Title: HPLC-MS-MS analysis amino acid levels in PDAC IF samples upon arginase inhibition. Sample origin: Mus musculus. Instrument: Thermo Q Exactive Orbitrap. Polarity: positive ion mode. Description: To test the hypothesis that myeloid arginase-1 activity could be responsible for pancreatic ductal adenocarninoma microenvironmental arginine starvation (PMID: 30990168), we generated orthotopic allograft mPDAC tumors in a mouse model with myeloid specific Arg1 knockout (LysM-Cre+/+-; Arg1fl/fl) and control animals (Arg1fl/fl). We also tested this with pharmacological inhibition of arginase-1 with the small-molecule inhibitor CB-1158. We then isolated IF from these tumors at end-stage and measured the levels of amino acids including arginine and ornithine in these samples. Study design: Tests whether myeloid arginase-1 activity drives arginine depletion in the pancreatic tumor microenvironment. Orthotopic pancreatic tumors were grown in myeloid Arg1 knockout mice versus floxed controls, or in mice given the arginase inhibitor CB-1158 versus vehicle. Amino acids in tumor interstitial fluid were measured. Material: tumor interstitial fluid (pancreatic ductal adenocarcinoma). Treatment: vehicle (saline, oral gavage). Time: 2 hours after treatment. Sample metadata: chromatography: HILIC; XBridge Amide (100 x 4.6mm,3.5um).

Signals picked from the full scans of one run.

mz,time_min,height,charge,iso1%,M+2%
423.2736,4.12,6.4e4,-,-,-
440.3130,4.12,5.5e4,-,-,-
393.1872,4.14,1.4e5,-,-,-
489.1618,4.14,1.3e5,-,-,-
379.1723,4.14,1.2e5,-,-,-
279.6465,4.14,1.2e5,-,-,-
224.0876,4.14,1.1e5,-,-,-
156.0719,4.14,8.8e4,-,-,-
349.1620,4.14,8.5e4,-,-,-
485.1812,4.14,8.1e4,-,-,-
391.7769,4.14,5.7e4,-,-,-
288.1600,4.16,1.6e5,-,-,-
163.1326,4.16,1.3e5,-,-,-
238.9815,4.16,7.1e4,-,-,-
240.0274,4.16,6.5e4,-,-,-
268.2032,4.16,6.1e4,-,-,-
206.0772,4.19,4.0e5,1,10,-
339.0170,4.19,3.1e5,-,-,-
185.0211,4.19,3.0e5,-,-,-
183.0612,4.19,3.0e5,-,-,-
240.0652,4.19,2.9e5,-,-,-
158.0122,4.19,1.9e5,-,-,-
139.0177,4.19,1.8e5,-,-,-
166.0512,4.19,1.6e5,-,-,-
104.1068,4.19,1.3e5,-,-,-
98.9747,4.19,1.0e5,-,-,-
182.0257,4.19,9.7e4,-,-,-
226.0475,4.19,9.1e4,-,-,-
323.0396,4.19,8.5e4,-,-,-
288.3004,4.19,8.3e4,-,-,-
263.0312,4.19,8.3e4,-,-,-
206.0272,4.19,6.4e4,-,-,-
124.0239,4.19,5.8e4,-,-,-
304.0075,4.19,4.5e4,-,-,-
185.0587,4.19,4.3e4,-,-,-
337.1443,4.19,4.0e4,-,-,-
223.0519,4.19,3.6e4,-,-,-
204.0155,4.19,3.3e4,-,-,-
199.9988,4.21,3.3e5,-,-,-
129.1384,4.21,2.1e5,-,-,-
218.0334,4.21,1.8e5,-,-,-
213.9341,4.21,1.4e5,-,-,-
211.2729,4.21,1.4e5,-,-,-
198.0102,4.21,1.1e5,-,-,-
184.0452,4.21,9.6e4,-,-,-
161.9926,4.21,6.6e4,-,-,-
395.9671,4.21,6.4e4,-,-,-
60.0639,4.21,6.2e4,-,-,-
202.9938,4.21,5.4e4,-,-,-
282.0130,4.21,4.3e4,-,-,-
452.9173,4.21,4.2e4,-,-,-
245.0423,4.21,4.1e4,-,-,-
278.9552,4.23,6.1e5,1,8,9
196.9521,4.23,4.7e5,-,-,-
200.9964,4.23,3.4e5,-,-,-
297.9905,4.23,2.9e5,-,-,-
180.9782,4.23,2.0e5,-,-,-
262.2010,4.23,1.9e5,-,-,-
225.0717,4.23,1.5e5,-,-,-
245.2332,4.23,1.3e5,-,-,-
360.9578,4.23,1.3e5,-,-,-
102.0548,4.23,1.2e5,-,-,-
354.9407,4.23,1.1e5,-,-,-
260.0439,4.23,6.7e4,-,-,-
254.9108,4.23,5.4e4,-,-,-
216.0274,4.23,5.2e4,-,-,-
305.1357,4.23,4.6e4,-,-,-
112.1120,4.23,4.5e4,-,-,-
121.0873,4.23,4.0e4,-,-,-
288.2277,4.23,4.0e4,-,-,-
220.9796,4.23,3.7e4,-,-,-
232.9135,4.23,3.7e4,-,-,-
256.9730,4.23,3.1e4,-,-,-
294.9289,4.26,4.7e5,1,8,17
202.1799,4.26,4.2e5,-,-,-
445.2339,4.26,3.8e5,1,26,-
202.9690,4.26,3.2e5,-,-,-
262.9818,4.26,1.8e5,-,-,-
376.9315,4.26,1.3e5,-,-,-
338.9664,4.26,8.2e4,-,-,-
215.2228,4.26,7.6e4,-,-,-
379.9936,4.26,7.2e4,-,-,-
436.9432,4.26,6.8e4,-,-,-
236.9151,4.26,6.3e4,-,-,-
75.0570,4.26,6.2e4,-,-,-
392.9055,4.26,5.9e4,-,-,-
214.9626,4.26,5.4e4,-,-,-
94.0620,4.26,5.2e4,-,-,-
284.9719,4.26,5.1e4,-,-,-
319.9813,4.26,5.1e4,-,-,-
215.9313,4.26,4.8e4,-,-,-
156.9837,4.26,4.7e4,-,-,-
230.9164,4.26,4.6e4,-,-,-
420.9687,4.26,4.5e4,-,-,-
158.9958,4.26,4.5e4,-,-,-
160.1159,4.26,4.1e4,-,-,-
225.9976,4.26,3.6e4,-,-,-
194.1172,4.26,3.5e4,-,-,-
146.0187,4.28,2.4e5,-,-,-
88.0756,4.28,1.9e5,-,-,-
170.1287,4.28,1.5e5,-,-,-
239.9770,4.28,1.2e5,-,-,-
75.0755,4.28,1.2e5,-,-,-
176.1132,4.28,7.8e4,-,-,-
61.0286,4.28,7.5e4,-,-,-
140.1077,4.28,6.8e4,-,-,-
270.8847,4.28,4.5e4,-,-,-
174.1318,4.28,4.3e4,-,-,-
344.9833,4.28,3.6e4,-,-,-
154.1224,4.28,3.3e4,-,-,-
139.9877,4.28,2.8e4,-,-,-
431.3471,4.31,5.4e4,-,-,-
89.1072,4.31,4.4e4,-,-,-
181.0369,4.33,6.4e4,-,-,-
144.0654,4.33,5.2e4,-,-,-
121.9695,4.35,3.3e4,-,-,-
104.9922,4.38,7.2e5,-,-,-
203.0075,4.38,1.2e5,-,-,-
113.1072,4.38,1.0e5,-,-,-
82.9448,4.38,5.9e4,-,-,-
175.0010,4.38,3.7e4,-,-,-
240.9531,4.38,3.2e4,-,-,-
204.9671,4.38,3.0e4,-,-,-
218.9430,4.40,5.5e5,-,-,-
74.0600,4.40,3.9e5,-,-,-
234.9168,4.40,2.3e5,-,-,-
186.9952,4.40,1.2e5,-,-,-
184.0027,4.40,9.2e4,-,-,-
111.0915,4.40,8.9e4,-,-,-
75.0440,4.40,8.0e4,-,-,-
300.9458,4.40,8.0e4,-,-,-
220.9412,4.40,7.8e4,-,-,-
316.9195,4.40,6.5e4,-,-,-
137.9434,4.40,5.8e4,-,-,-
203.1830,4.40,5.4e4,-,-,-
158.1651,4.40,5.2e4,-,-,-
308.0201,4.40,4.0e4,-,-,-
96.0555,4.43,4.0e4,-,-,-
134.0711,4.45,3.8e4,-,-,-
331.2838,4.45,3.0e4,-,-,-
192.1493,4.48,1.7e5,-,-,-
184.1806,4.48,1.3e5,-,-,-
113.0708,4.48,3.8e4,-,-,-
117.1133,4.50,1.4e5,-,-,-
192.2305,4.50,6.8e4,-,-,-
259.2126,4.50,3.4e4,-,-,-
369.3506,4.50,2.9e4,-,-,-
290.1270,4.52,1.6e5,-,-,-
175.0339,4.52,9.4e4,-,-,-
162.0547,4.52,9.0e4,-,-,-
192.1457,4.52,7.1e4,-,-,-
270.1908,4.52,4.8e4,-,-,-
241.0828,4.52,4.1e4,-,-,-
212.2008,4.52,3.7e4,-,-,-
337.1042,4.52,3.1e4,-,-,-
288.9848,4.52,3.1e4,-,-,-
247.0938,4.52,3.0e4,-,-,-
193.0059,4.52,2.9e4,-,-,-
192.1558,4.55,5.1e5,-,-,-
191.0079,4.55,3.8e5,-,-,-
206.9818,4.55,3.2e5,-,-,-
356.1849,4.55,6.3e4,-,-,-
211.1048,4.55,5.3e4,-,-,-
208.9795,4.55,4.3e4,-,-,-
186.1489,4.57,3.7e4,-,-,-
292.0465,4.57,3.5e4,-,-,-
453.2088,4.60,3.7e5,1,21,-
432.2795,4.60,2.5e5,1,16,-
192.1500,4.60,2.1e5,-,-,-
497.2350,4.60,1.8e5,1,20,-
476.3054,4.60,1.6e5,1,26,-
393.2088,4.60,6.8e4,-,-,-
481.2606,4.60,3.0e4,-,-,-
122.0711,4.60,2.9e4,-,-,-
321.1304,4.62,6.3e5,1,13,7
365.1564,4.62,5.5e5,1,14,-
409.1825,4.62,4.9e5,1,15,5
344.2272,4.62,3.7e5,1,16,-
388.2533,4.62,2.9e5,1,17,-
225.0291,4.62,1.5e5,-,-,-
233.2009,4.62,1.1e5,-,-,-
283.1748,4.62,7.6e4,-,-,-
437.2347,4.62,4.8e4,-,-,-
175.1521,4.62,4.4e4,-,-,-
277.1044,4.64,7.0e5,1,10,6
300.2011,4.64,4.5e5,1,13,-
233.0783,4.64,3.9e5,1,9,8
217.1044,4.64,3.4e5,-,-,-
261.1306,4.64,3.2e5,1,10,-
305.1565,4.64,2.6e5,1,13,-
301.2844,4.64,1.9e5,1,16,-
153.0899,4.64,1.5e5,-,-,-
349.1826,4.64,1.2e5,-,-,-
297.2015,4.64,5.7e4,-,-,-
155.0869,4.64,4.8e4,-,-,-
288.2528,4.64,3.8e4,-,-,-
248.1853,4.64,3.6e4,-,-,-
231.0719,4.64,3.6e4,-,-,-
257.1787,4.64,3.5e4,-,-,-
241.1907,4.64,3.0e4,-,-,-
253.1325,4.67,5.8e4,-,-,-
341.2274,4.67,5.2e4,-,-,-
142.1225,4.72,3.5e4,-,-,-
248.1696,4.74,1.1e5,-,-,-
192.1735,4.74,4.4e4,-,-,-
354.2350,4.74,4.3e4,-,-,-
146.0599,4.74,4.1e4,-,-,-
208.9183,4.74,4.0e4,-,-,-
348.2738,4.74,3.0e4,-,-,-
180.1091,4.77,3.0e4,-,-,-
114.0912,4.79,1.9e5,-,-,-
335.1460,4.79,1.2e5,-,-,-
291.1200,4.79,9.8e4,-,-,-
275.1461,4.79,6.0e4,-,-,-
225.1887,4.79,3.9e4,-,-,-
139.0864,4.79,3.6e4,-,-,-
302.1957,4.79,3.6e4,-,-,-
253.1642,4.79,3.6e4,-,-,-
231.1811,4.79,3.1e4,-,-,-
170.1172,4.79,3.0e4,-,-,-
475.3246,4.81,7.7e5,1,25,5
467.1795,4.81,4.9e5,1,18,-
453.3426,4.81,4.6e5,1,25,-
398.3117,4.81,3.1e5,1,21,-
491.2985,4.81,2.6e5,1,25,-
192.1503,4.81,2.4e5,-,-,-
353.2315,4.81,2.2e5,-,-,-
362.2407,4.81,2.1e5,-,-,-
158.1538,4.81,1.4e5,-,-,-
470.3691,4.81,8.4e4,-,-,-
193.1569,4.81,8.1e4,-,-,-
484.2061,4.81,8.0e4,-,-,-
194.1661,4.81,7.2e4,-,-,-
250.2011,4.81,5.9e4,-,-,-
192.0608,4.81,5.4e4,-,-,-
319.1724,4.81,4.8e4,-,-,-
478.1431,4.81,4.3e4,-,-,-
176.9921,4.81,4.1e4,-,-,-
192.1894,4.81,3.9e4,-,-,-
267.1290,4.81,3.5e4,-,-,-
192.1395,4.81,3.1e4,-,-,-
367.1539,4.81,3.0e4,-,-,-
174.1487,4.84,5.1e5,-,-,-
192.1665,4.84,1.5e5,-,-,-
138.0912,4.84,5.5e4,-,-,-
341.2623,4.84,5.0e4,-,-,-
236.1664,4.84,4.4e4,-,-,-
288.9849,4.84,3.9e4,-,-,-
192.9658,4.84,3.7e4,-,-,-
218.1075,4.84,2.9e4,-,-,-
125.0819,4.84,2.9e4,-,-,-
192.1520,4.89,1.8e5,-,-,-
105.0658,4.94,2.9e4,-,-,-
447.3459,4.96,3.7e4,-,-,-
206.1385,4.96,3.7e4,-,-,-
340.2587,4.99,2.3e5,-,-,-
189.0521,4.99,1.0e5,-,-,-
168.1227,4.99,4.5e4,-,-,-
208.1540,5.01,5.1e4,-,-,-
419.1693,5.01,4.6e4,-,-,-
250.1601,5.01,4.3e4,-,-,-
363.2442,5.01,4.2e4,-,-,-
357.2852,5.01,3.0e4,-,-,-
173.0781,5.06,6.3e4,-,-,-
100.0392,5.08,4.9e4,-,-,-
86.0235,5.08,3.8e4,-,-,-
79.0290,5.11,4.8e5,-,-,-
240.8658,5.16,1.6e5,-,-,-
224.8919,5.16,1.1e5,-,-,-
286.2480,5.16,8.7e4,-,-,-
273.2282,5.16,7.6e4,-,-,-
107.9667,5.16,7.3e4,-,-,-
394.3520,5.16,4.9e4,-,-,-
280.0963,5.16,4.4e4,-,-,-
316.7956,5.16,4.3e4,-,-,-
282.8504,5.16,4.2e4,-,-,-
374.7539,5.16,4.0e4,-,-,-
474.3263,5.16,3.5e4,-,-,-
465.2602,5.16,2.9e4,-,-,-
141.9127,5.18,1.8e5,-,-,-
298.8242,5.18,8.7e4,-,-,-
314.7982,5.18,7.0e4,-,-,-
482.4039,5.18,4.6e4,-,-,-
356.7826,5.18,3.4e4,-,-,-
164.9671,5.18,3.4e4,-,-,-
123.9406,5.21,3.6e5,-,-,-
199.1801,5.21,1.1e5,-,-,-
181.8992,5.21,8.1e4,-,-,-
199.8700,5.21,7.1e4,-,-,-
102.0337,5.21,6.9e4,-,-,-
372.7565,5.21,4.8e4,-,-,-
300.8215,5.21,4.4e4,-,-,-
122.5469,5.21,3.9e4,-,-,-
444.3311,5.21,3.7e4,-,-,-
302.2431,5.21,3.0e4,-,-,-
197.8730,5.23,2.1e5,-,-,-
213.8469,5.23,1.9e5,-,-,-
80.9478,5.23,1.9e5,-,-,-
287.7793,5.23,1.2e5,-,-,-
271.8055,5.23,1.2e5,-,-,-
215.8444,5.23,1.1e5,-,-,-
273.8027,5.23,1.0e5,-,-,-
116.1069,5.23,9.7e4,-,-,-
96.0443,5.23,9.2e4,-,-,-
289.7766,5.23,9.2e4,-,-,-
347.7349,5.23,7.7e4,-,-,-
345.7373,5.23,6.7e4,-,-,-
121.9743,5.23,6.2e4,-,-,-
127.1228,5.23,5.9e4,-,-,-
328.2324,5.23,5.4e4,-,-,-
363.7090,5.23,5.2e4,-,-,-
331.7611,5.23,5.2e4,-,-,-
255.8316,5.23,5.0e4,-,-,-
215.1752,5.23,4.8e4,-,-,-
329.7638,5.23,4.4e4,-,-,-
110.0712,5.23,4.4e4,-,-,-
349.1616,5.23,4.3e4,-,-,-
109.0759,5.23,4.3e4,-,-,-
257.8289,5.23,4.0e4,-,-,-
349.7324,5.23,3.8e4,-,-,-
184.0601,5.23,3.3e4,-,-,-
111.0664,5.23,3.3e4,-,-,-
291.0095,5.23,3.2e4,-,-,-
468.3884,5.23,2.9e4,-,-,-
144.9820,5.25,4.9e5,-,-,-
124.0868,5.25,4.9e5,-,-,-
98.9186,5.25,3.0e5,-,-,-
186.8280,5.25,2.1e5,-,-,-
228.1954,5.25,2.0e5,-,-,-
188.8252,5.25,1.8e5,-,-,-
116.8907,5.25,1.8e5,-,-,-
170.8541,5.25,1.7e5,-,-,-
246.7838,5.25,1.6e5,-,-,-
244.7865,5.25,1.5e5,-,-,-
262.7578,5.25,1.3e5,-,-,-
198.0102,5.25,1.3e5,-,-,-
212.9381,5.25,1.3e5,-,-,-
260.7605,5.25,1.2e5,-,-,-
172.8512,5.25,1.2e5,-,-,-
320.7160,5.25,8.6e4,-,-,-
248.7812,5.25,7.4e4,-,-,-
194.8546,5.25,7.3e4,-,-,-
264.7550,5.25,6.7e4,-,-,-
196.9643,5.25,6.6e4,-,-,-
228.8126,5.25,5.9e4,-,-,-
137.9481,5.25,5.8e4,-,-,-
99.0552,5.25,5.8e4,-,-,-
110.0600,5.25,5.6e4,-,-,-
230.8098,5.25,5.6e4,-,-,-
230.9163,5.25,5.3e4,-,-,-
229.1405,5.25,4.2e4,-,-,-
232.9134,5.25,4.2e4,-,-,-
209.9869,5.25,3.6e4,-,-,-
421.6671,5.25,3.4e4,-,-,-
155.1177,5.25,3.0e4,-,-,-
265.1310,5.28,4.7e5,1,13,-
74.0964,5.28,4.2e5,-,-,-
138.9381,5.28,3.9e5,-,-,-
101.0709,5.28,3.4e5,-,-,-
100.0755,5.28,2.4e5,-,-,-
130.1589,5.28,1.4e5,-,-,-
166.0972,5.28,1.1e5,-,-,-
245.1147,5.28,9.1e4,-,-,-
172.0966,5.28,9.0e4,-,-,-
183.0613,5.28,8.7e4,-,-,-
393.1877,5.28,6.8e4,-,-,-
141.1020,5.28,6.4e4,-,-,-
230.1395,5.28,6.0e4,-,-,-
172.1524,5.28,6.0e4,-,-,-
102.0912,5.28,5.8e4,-,-,-
240.0651,5.28,5.6e4,-,-,-
182.0811,5.28,4.3e4,-,-,-
181.1695,5.28,4.2e4,-,-,-
134.1668,5.28,4.1e4,-,-,-
138.1276,5.28,4.0e4,-,-,-
374.3621,5.30,5.7e5,-,-,-
372.3466,5.30,5.6e5,1,21,-
104.0705,5.30,3.1e5,-,-,-
207.1237,5.30,2.7e5,-,-,-
356.3516,5.30,1.5e5,-,-,-
372.2588,5.30,1.2e5,-,-,-
458.3129,5.30,8.2e4,-,-,-
106.0861,5.30,7.8e4,-,-,-
436.3000,5.30,7.6e4,-,-,-
452.3939,5.30,3.8e4,-,-,-
226.1796,5.30,3.3e4,-,-,-
125.1072,5.30,3.0e4,-,-,-
460.3103,5.33,1.5e5,-,-,-
416.2845,5.33,1.4e5,-,-,-
473.3190,5.33,8.1e4,-,-,-
407.2789,5.33,6.3e4,-,-,-
174.1486,5.35,7.5e5,1,9,-
431.2391,5.35,4.9e5,-,-,-
288.2893,5.35,3.2e5,-,-,-
326.3774,5.35,2.9e5,-,-,-
299.1613,5.35,2.9e5,-,-,-
402.2684,5.35,2.5e5,-,-,-
96.8021,5.35,2.3e5,-,-,-
282.2787,5.35,2.2e5,-,-,-
358.2425,5.35,2.0e5,-,-,-
